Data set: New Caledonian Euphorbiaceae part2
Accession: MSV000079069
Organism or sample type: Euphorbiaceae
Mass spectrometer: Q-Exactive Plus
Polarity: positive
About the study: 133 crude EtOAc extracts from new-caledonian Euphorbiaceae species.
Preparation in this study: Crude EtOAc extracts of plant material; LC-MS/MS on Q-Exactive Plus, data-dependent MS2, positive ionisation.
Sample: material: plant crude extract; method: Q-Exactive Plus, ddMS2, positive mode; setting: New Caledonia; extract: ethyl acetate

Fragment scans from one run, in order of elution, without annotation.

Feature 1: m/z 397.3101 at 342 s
mz,intensity
81.070,22
95.086,37
98.096,15
105.070,14
107.086,16
109.101,24
119.085,19
121.101,29
123.117,14
133.101,24
135.117,26
147.117,68
149.132,15
161.132,100
163.148,15
189.164,17
191.179,24
203.179,21

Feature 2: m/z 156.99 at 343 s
mz,intensity
74.938,33
78.997,5
92.948,11
97.008,10
106.992,28
115.964,100
116.973,2
125.003,30
133.975,19

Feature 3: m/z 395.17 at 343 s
mz,intensity
57.071,3
81.070,2
85.065,2
95.086,3
98.097,100
99.100,2
159.117,2
182.154,18
294.090,3
311.117,56
312.120,4

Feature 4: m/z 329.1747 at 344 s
mz,intensity
55.055,3
67.055,2
81.070,6
83.050,27
93.070,2
95.050,5
95.086,3
109.065,5
109.101,4
147.044,2
151.112,100
152.115,4
199.075,3
231.101,2
300.086,27
315.110,3

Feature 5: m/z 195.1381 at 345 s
mz,intensity
67.055,67
79.055,34
81.034,70
81.070,100
83.050,34
91.054,34
93.070,84
95.086,52
107.086,39
117.070,23
121.065,27
133.101,39
135.117,63
149.132,25
159.117,29
166.995,57
185.006,44
195.138,31

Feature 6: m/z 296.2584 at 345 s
mz,intensity
55.019,29
55.055,32
57.071,55
67.055,76
69.070,86
71.086,36
79.055,30
81.070,100
83.050,35
83.086,51
93.070,67
95.086,77
107.086,55
109.101,47
121.101,43
135.117,47
151.112,31
153.127,81

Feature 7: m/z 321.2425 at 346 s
mz,intensity
67.055,13
69.070,100
81.070,87
85.029,57
93.070,23
95.086,63
105.070,23
107.086,43
109.102,38
119.086,25
121.101,23
123.080,23
133.101,28
137.096,34
151.112,22
179.107,34
193.050,24
265.106,24

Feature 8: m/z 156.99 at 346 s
mz,intensity
74.938,30
78.998,5
92.948,10
97.008,8
106.992,25
115.964,100
116.973,2
125.003,28
133.975,19

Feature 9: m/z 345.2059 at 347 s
mz,intensity
64.041,20
95.086,23
185.096,24
199.111,100
201.091,20
211.112,49
213.091,30
225.127,40
227.106,44
235.111,28
239.107,27
239.143,71
245.080,28
253.122,55
267.174,97
277.158,31
295.169,94
327.195,24

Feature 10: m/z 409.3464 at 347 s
mz,intensity
81.070,28
95.086,73
107.086,52
109.101,38
119.086,21
121.101,52
133.101,33
135.117,26
147.117,30
149.132,59
161.132,20
163.148,37
175.148,38
177.164,77
187.148,29
189.163,30
203.179,100
205.159,56

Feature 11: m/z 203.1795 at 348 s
mz,intensity
67.055,7
69.070,15
81.070,24
84.960,28
91.055,12
93.070,14
95.086,52
105.070,62
107.086,30
109.102,46
119.086,46
121.101,22
123.117,11
133.101,100
147.117,88
161.133,33
175.148,15
203.179,100

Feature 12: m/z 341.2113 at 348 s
mz,intensity
69.071,55
107.086,6
109.102,14
121.101,9
163.039,9
165.055,21
177.055,11
181.050,7
189.055,10
201.091,24
203.070,12
219.102,100
229.086,14
243.102,17
257.117,51
267.138,12
285.148,35
341.211,57

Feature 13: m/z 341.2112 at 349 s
mz,intensity
69.071,67
109.102,15
163.039,12
165.055,22
177.055,11
189.055,11
201.091,25
203.070,13
219.102,100
220.105,26
229.086,14
243.102,17
257.117,46
258.121,17
267.138,10
285.148,31
286.152,15
341.211,48

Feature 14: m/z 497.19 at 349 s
mz,intensity
183.032,31
197.047,32
231.031,56
245.047,23
249.042,61
259.025,23
261.042,30
269.047,29
271.063,25
283.063,70
285.042,30
285.078,58
287.057,32
295.063,29
297.078,100
338.118,32
353.141,26
371.152,45

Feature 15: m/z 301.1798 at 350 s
mz,intensity
67.055,8
69.071,14
81.070,10
95.086,73
151.039,13
163.039,8
165.055,16
201.091,11
203.070,10
207.102,19
219.102,100
220.105,6
227.107,9
245.117,72
246.121,6
259.133,14
283.169,10
301.180,23

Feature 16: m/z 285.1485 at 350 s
mz,intensity
81.070,14
93.070,13
95.086,23
105.070,13
107.086,21
109.102,28
121.101,20
165.055,64
177.055,20
189.055,14
191.070,16
203.070,26
205.086,16
215.070,13
229.086,55
243.101,18
267.138,22
285.149,100

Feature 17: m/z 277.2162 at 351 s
mz,intensity
57.071,16
67.055,19
69.070,13
71.086,10
79.055,28
81.070,29
93.070,62
95.086,23
105.070,11
107.086,37
119.086,10
121.101,27
133.101,10
135.117,30
149.133,14
179.107,10
235.169,100
277.215,14

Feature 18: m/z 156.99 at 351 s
mz,intensity
74.938,31
78.998,4
92.948,10
97.008,8
106.992,24
115.964,100
116.973,2
125.003,25
133.975,17

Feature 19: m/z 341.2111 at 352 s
mz,intensity
69.070,32
81.070,9
83.086,9
95.086,10
97.102,6
109.102,12
121.102,10
153.127,9
165.055,12
201.091,27
203.107,11
219.102,73
229.086,6
257.117,16
267.138,13
285.148,20
323.200,10
341.211,100

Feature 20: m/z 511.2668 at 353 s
mz,intensity
65.881,4
274.081,100
285.110,4
287.088,46
288.094,6
299.089,25
327.121,10
341.136,9
342.143,72
343.148,24
353.135,11
395.218,9
410.171,5
411.177,21
425.191,4
437.230,4
479.240,72
480.242,11

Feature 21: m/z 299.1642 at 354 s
mz,intensity
57.071,22
69.070,8
85.065,11
93.070,4
95.086,3
97.065,18
111.081,20
119.049,6
147.044,50
153.127,51
171.080,4
175.039,100
176.044,7
199.075,54
200.079,4
231.101,12
243.101,5
299.164,11

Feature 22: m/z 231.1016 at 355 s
mz,intensity
57.034,9
115.054,5
128.062,5
143.049,25
143.085,19
153.070,8
157.065,7
161.096,4
171.080,36
172.084,3
175.075,43
181.065,12
184.052,4
189.091,20
199.075,100
200.079,9
203.106,4
231.101,39

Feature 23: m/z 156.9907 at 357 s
mz,intensity
74.938,31
78.998,4
92.949,10
97.008,6
106.992,18
115.964,100
116.973,2
125.003,22
133.975,17

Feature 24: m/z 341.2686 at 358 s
mz,intensity
55.055,40
57.071,41
67.055,30
69.070,100
71.086,26
81.070,61
83.086,81
93.070,22
95.086,60
97.102,62
107.086,20
109.101,50
119.086,24
121.101,21
123.117,20
133.101,23
147.117,23
161.133,16

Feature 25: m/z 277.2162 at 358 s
mz,intensity
55.055,34
67.055,78
69.070,56
79.055,68
81.034,70
81.070,86
93.070,100
95.049,56
95.086,59
105.070,40
107.086,69
109.101,33
119.086,33
121.101,39
133.101,45
147.117,33
151.112,36
277.216,54

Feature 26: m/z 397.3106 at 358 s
mz,intensity
81.070,24
93.070,14
95.086,42
105.070,12
107.086,21
109.101,25
119.086,20
121.101,34
123.117,19
133.101,29
135.117,29
137.132,23
147.117,76
149.132,14
161.132,100
189.164,13
191.179,23
203.180,17

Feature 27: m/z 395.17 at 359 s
mz,intensity
57.070,3
81.070,4
93.070,4
95.086,3
96.081,2
98.097,100
99.100,3
107.086,2
109.101,3
117.055,3
121.101,3
182.154,15
189.005,3
242.081,29
243.085,5
311.117,49
312.120,3
322.309,4

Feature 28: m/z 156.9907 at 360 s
mz,intensity
74.938,31
78.997,3
92.948,10
97.008,6
106.992,17
115.964,100
116.972,3
125.003,19
133.975,18

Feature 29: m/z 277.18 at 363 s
mz,intensity
55.055,19
67.055,38
69.071,38
79.055,54
81.070,55
93.070,100
95.050,20
95.086,36
105.070,26
107.086,57
119.086,21
121.101,36
133.101,22
135.117,30
137.060,73
147.117,23
149.132,21
161.132,18

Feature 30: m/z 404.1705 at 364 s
mz,intensity
93.070,8
190.050,4
219.053,4
234.076,21
237.063,13
262.070,4
264.050,48
278.066,12
279.074,69
280.077,5
283.262,5
284.267,14
294.097,100
295.100,7

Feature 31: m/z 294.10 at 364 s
mz,intensity
67.055,3
69.070,3
81.070,3
93.070,3
95.049,2
95.086,2
107.086,3
151.112,3
219.052,5
234.076,24
237.063,24
252.050,9
262.070,3
264.050,100
265.054,6
279.074,59
280.077,5
294.097,38

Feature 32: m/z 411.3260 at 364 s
mz,intensity
81.070,51
93.070,39
95.086,84
105.070,41
107.086,54
109.101,76
119.086,48
121.101,55
133.101,58
135.117,46
145.101,50
147.117,100
159.117,64
161.132,65
163.148,45
173.133,45
175.148,38
187.148,82

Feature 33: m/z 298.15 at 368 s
mz,intensity
69.070,2
81.070,3
83.013,4
95.086,3
175.039,4
185.096,3
195.081,3
199.075,11
200.079,3
213.091,3
223.075,22
224.078,6
229.086,2
241.086,100
242.089,26
298.151,2

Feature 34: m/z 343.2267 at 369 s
mz,intensity
69.070,3
81.070,4
95.086,4
123.117,3
137.132,5
165.054,3
175.112,5
191.071,3
201.091,2
203.070,3
205.086,3
217.086,3
219.101,100
220.105,5
240.232,3
269.153,3
287.164,23
343.226,14

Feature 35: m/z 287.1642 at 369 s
mz,intensity
69.071,13
81.070,27
95.086,26
109.101,18
121.101,10
123.117,41
163.039,8
165.055,100
177.055,23
179.070,12
189.055,51
191.070,54
203.070,40
205.086,53
217.086,30
231.101,19
245.117,11
287.164,19

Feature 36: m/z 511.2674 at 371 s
mz,intensity
63.961,32
189.016,22
205.011,31
217.011,10
218.018,23
245.079,13
257.042,28
273.073,100
274.079,19
286.081,15
287.088,17
313.105,22
341.100,39
342.107,41
393.166,13
411.177,26
461.230,33
479.241,27

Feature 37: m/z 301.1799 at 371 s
mz,intensity
57.071,38
69.070,7
81.070,12
85.065,41
95.086,7
99.081,76
119.049,6
137.132,8
147.044,44
148.047,3
155.143,100
156.146,3
200.078,2
283.168,5

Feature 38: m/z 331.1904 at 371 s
mz,intensity
57.071,6
85.065,4
93.070,5
97.065,26
111.081,39
147.044,10
153.127,100
154.131,7
199.075,10
231.102,4

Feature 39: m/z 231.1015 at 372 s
mz,intensity
57.034,8
115.054,5
128.062,5
143.049,23
143.085,19
153.070,10
157.065,8
161.096,4
171.080,35
172.084,3
175.075,39
181.065,12
184.052,4
189.091,17
199.075,100
200.079,8
203.107,3
231.101,36

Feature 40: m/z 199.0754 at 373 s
mz,intensity
74.097,8
106.992,3
115.054,7
116.972,4
128.062,18
129.070,3
143.049,52
143.086,18
153.070,20
157.064,3
161.059,7
171.044,3
171.080,47
172.084,3
175.985,3
181.064,13
184.052,12
199.075,100

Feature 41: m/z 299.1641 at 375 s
mz,intensity
57.071,35
65.978,4
67.055,8
69.070,10
71.086,4
81.070,9
85.065,17
93.070,4
95.086,9
97.065,22
97.101,4
107.086,8
111.081,24
119.049,4
147.044,68
153.127,74
199.075,100
200.079,8

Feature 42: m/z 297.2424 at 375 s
mz,intensity
55.055,18
57.071,55
67.055,41
69.070,39
71.086,44
79.055,12
81.070,66
83.086,35
93.070,21
95.086,65
97.101,11
107.086,21
109.102,37
121.101,27
123.117,13
135.117,22
169.159,16
183.138,100

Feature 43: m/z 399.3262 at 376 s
mz,intensity
69.070,19
81.070,49
93.070,21
95.086,100
101.060,21
107.086,43
109.101,49
119.086,24
121.101,53
133.101,28
135.117,64
147.117,33
149.132,48
161.132,23
163.148,21
177.127,21
191.179,64
296.294,20

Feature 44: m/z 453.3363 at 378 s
mz,intensity
81.070,50
95.086,61
105.070,40
107.086,85
109.102,58
119.086,70
121.101,70
133.101,56
135.117,40
145.101,47
147.117,35
159.117,61
161.132,43
175.148,45
187.148,50
189.163,84
201.164,100
213.163,43

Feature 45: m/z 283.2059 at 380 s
mz,intensity
55.055,10
69.070,25
83.086,16
97.101,11
109.101,9
123.117,12
147.080,25
161.096,23
173.096,19
175.112,16
185.096,19
187.112,27
199.112,61
201.127,22
213.127,40
227.143,26
241.158,14
283.205,100

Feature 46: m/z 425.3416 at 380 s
mz,intensity
57.070,11
67.055,9
69.070,16
81.070,64
93.070,8
95.086,93
107.086,16
109.101,39
119.085,10
121.101,18
123.117,34
133.101,11
135.117,17
137.132,100
147.117,10
149.133,9
159.117,10
173.133,9

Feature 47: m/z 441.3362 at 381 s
mz,intensity
69.070,19
81.070,71
95.086,100
107.086,18
109.101,52
119.086,21
121.101,31
123.117,47
133.101,25
135.117,28
137.132,96
147.117,25
149.132,19
159.117,20
161.132,20
187.148,37
191.179,31
215.143,20

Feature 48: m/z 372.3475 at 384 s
mz,intensity
70.066,18
71.086,2
81.070,2
88.076,100
95.086,4
106.087,29
268.263,6
283.263,18
311.294,36
312.297,4

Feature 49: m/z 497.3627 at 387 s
mz,intensity
81.070,44
95.086,83
107.086,62
109.101,62
119.086,56
121.101,58
133.101,49
135.117,65
147.117,39
149.132,44
161.132,52
163.148,100
175.148,45
187.148,45
189.163,36
201.164,48
215.180,48
437.337,37

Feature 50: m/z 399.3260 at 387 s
mz,intensity
57.071,14
67.055,12
69.071,15
81.070,65
83.086,12
95.086,93
109.101,44
121.101,17
123.117,44
135.117,18
137.132,100
147.117,11
149.132,13
161.132,10
173.132,15
175.148,14
203.179,11
296.295,11

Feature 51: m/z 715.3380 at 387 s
mz,intensity
254.081,12
256.096,5
265.073,12
266.081,8
280.097,60
281.101,6
293.104,5
294.112,8
296.128,54
306.112,10
308.127,15
310.144,6
322.144,7
323.115,18
324.122,5
338.138,100
339.141,9
507.156,11

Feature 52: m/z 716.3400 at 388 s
mz,intensity
254.081,13
255.088,6
256.096,7
265.073,11
266.080,11
280.097,58
281.100,16
293.104,7
294.111,9
296.128,60
297.131,15
306.112,10
308.127,15
323.115,19
324.121,9
338.138,100
339.141,29
507.157,9

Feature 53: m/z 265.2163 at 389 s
mz,intensity
57.071,35
63.949,60
69.070,94
81.070,74
83.086,63
93.070,41
95.086,100
107.086,50
109.101,47
121.101,55
123.117,55
135.117,80
149.133,42
163.148,63
191.143,45
219.210,36
247.205,72
265.216,89

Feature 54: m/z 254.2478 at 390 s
mz,intensity
55.055,26
57.071,48
69.070,88
71.086,33
81.070,39
83.086,100
95.086,41
97.102,79
100.076,25
107.086,21
109.101,24
111.081,23
111.117,24
114.091,22
121.101,29
135.117,36
149.132,22
219.210,22

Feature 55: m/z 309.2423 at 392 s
mz,intensity
67.055,41
69.070,41
79.055,22
81.070,68
83.086,32
91.055,27
93.070,70
95.086,63
105.070,26
107.086,39
109.102,38
119.086,38
121.101,100
133.101,40
135.117,81
137.096,22
147.117,22
165.128,23

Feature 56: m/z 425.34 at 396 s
mz,intensity
81.070,61
89.060,82
93.070,38
95.086,100
107.086,89
109.101,87
119.086,66
121.101,78
123.117,46
133.101,53
135.117,64
137.133,46
147.117,61
149.132,42
161.132,91
173.133,48
175.148,55
177.164,50

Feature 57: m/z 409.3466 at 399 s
mz,intensity
69.070,30
81.070,42
89.060,27
95.086,71
107.086,48
109.101,51
119.086,30
121.101,43
133.101,37
135.117,40
147.117,46
149.132,30
161.132,30
163.148,26
175.148,23
187.148,34
189.164,100
203.179,27

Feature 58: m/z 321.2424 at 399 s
mz,intensity
67.055,62
69.070,37
79.055,57
81.070,100
83.086,42
91.055,35
93.070,76
95.086,81
105.070,55
107.086,77
109.065,35
109.101,51
119.086,72
121.101,74
131.086,42
133.101,66
147.117,43
275.200,93

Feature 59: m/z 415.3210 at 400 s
mz,intensity
81.071,51
93.070,38
95.086,100
107.086,71
109.101,79
119.086,51
121.101,89
123.117,39
133.101,51
135.117,82
147.117,62
149.132,65
159.117,66
161.132,38
173.132,74
177.127,59
189.164,38
191.143,89

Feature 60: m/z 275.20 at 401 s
mz,intensity
67.055,28
69.070,30
81.070,51
91.055,41
93.070,43
95.086,36
105.070,80
107.086,43
119.086,90
121.101,36
131.086,27
133.101,87
145.101,28
147.117,78
149.096,26
159.117,40
161.133,30
275.200,100
